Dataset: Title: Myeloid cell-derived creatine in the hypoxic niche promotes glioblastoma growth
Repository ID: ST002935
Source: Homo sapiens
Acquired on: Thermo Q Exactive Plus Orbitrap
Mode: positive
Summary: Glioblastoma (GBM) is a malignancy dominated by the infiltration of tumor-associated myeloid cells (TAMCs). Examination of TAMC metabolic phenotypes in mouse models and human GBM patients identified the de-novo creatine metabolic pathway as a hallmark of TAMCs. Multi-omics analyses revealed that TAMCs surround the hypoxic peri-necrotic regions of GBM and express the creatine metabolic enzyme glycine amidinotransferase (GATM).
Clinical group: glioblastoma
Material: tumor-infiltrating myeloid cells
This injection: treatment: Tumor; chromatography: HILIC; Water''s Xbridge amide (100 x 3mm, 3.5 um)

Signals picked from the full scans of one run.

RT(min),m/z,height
6.35,128.107,3.6e4
6.35,387.180,3.4e4
6.35,171.113,3.3e4
6.35,137.107,3.3e4
6.35,139.018,3.2e4
6.35,336.910,3.0e4
6.35,304.007,2.7e4
6.35,181.983,2.7e4
6.35,279.093,2.7e4
6.35,395.292,2.4e4
6.35,106.039,2.3e4
6.35,111.055,2.3e4
6.35,245.115,2.3e4
6.35,174.128,2.2e4
6.35,127.123,2.2e4
6.35,281.029,2.1e4
6.35,128.082,2.1e4
6.35,126.091,1.9e4
6.35,133.032,1.8e4
6.39,260.186,3.7e5
6.39,72.081,2.4e5
6.39,227.070,1.3e5
6.39,344.981,6.2e4
6.39,246.237,5.5e4
6.39,208.025,5.3e4
6.39,188.183,3.6e4
6.39,168.052,3.3e4
6.39,200.237,2.8e4
6.39,338.976,2.7e4
6.39,420.966,2.5e4
6.39,309.060,2.3e4
6.39,87.100,2.1e4
6.39,62.982,2.1e4
6.39,245.043,2.1e4
6.39,83.052,1.9e4
6.39,178.873,1.7e4
6.42,137.046,2.7e5
6.42,124.024,1.2e5
6.42,78.956,8.8e4
6.42,94.930,8.7e4
6.42,86.060,5.6e4
6.42,175.002,5.0e4
6.42,185.021,4.6e4
6.42,225.089,3.3e4
6.42,138.091,3.2e4
6.42,123.941,2.5e4
6.42,208.082,2.4e4
6.42,125.090,2.1e4
6.42,86.024,1.8e4
6.42,182.025,1.8e4
6.42,258.237,1.7e4
6.42,138.066,1.5e4
6.42,165.113,1.4e4
6.45,183.061,4.1e5
6.45,262.978,2.8e5
6.45,209.124,1.5e5
6.45,226.073,1.3e5
6.45,247.004,1.0e5
6.45,247.054,4.0e4
6.45,135.101,2.6e4
6.45,122.071,2.4e4
6.45,288.290,2.1e4
6.45,210.158,2.1e4
6.45,240.144,2.1e4
6.45,186.149,1.8e4
6.45,323.003,1.6e4
6.49,151.071,2.2e5
6.49,144.927,1.1e5
6.49,152.022,7.8e4
6.49,122.964,7.4e4
6.49,136.048,4.5e4
6.49,445.233,4.4e4
6.49,138.919,3.7e4
6.49,79.987,2.9e4
6.49,121.970,2.6e4
6.49,166.107,2.6e4
6.49,112.112,2.1e4
6.49,132.097,1.9e4
6.52,245.234,4.2e5
6.52,184.045,3.8e5
6.52,104.992,3.7e5
6.52,206.027,3.1e5
6.52,368.253,2.4e5
6.52,160.901,1.7e5
6.52,158.165,9.4e4
6.52,129.139,8.4e4
6.52,185.059,8.0e4
6.52,122.945,5.4e4
6.52,577.405,4.7e4
6.52,239.977,3.8e4
6.52,152.888,3.4e4
6.52,81.042,3.3e4
6.52,279.953,3.0e4
6.52,260.044,3.0e4
6.52,289.206,2.8e4
6.52,164.092,2.8e4
6.52,115.063,2.3e4
6.52,152.082,2.2e4
6.52,164.067,2.0e4
6.52,203.973,1.5e4
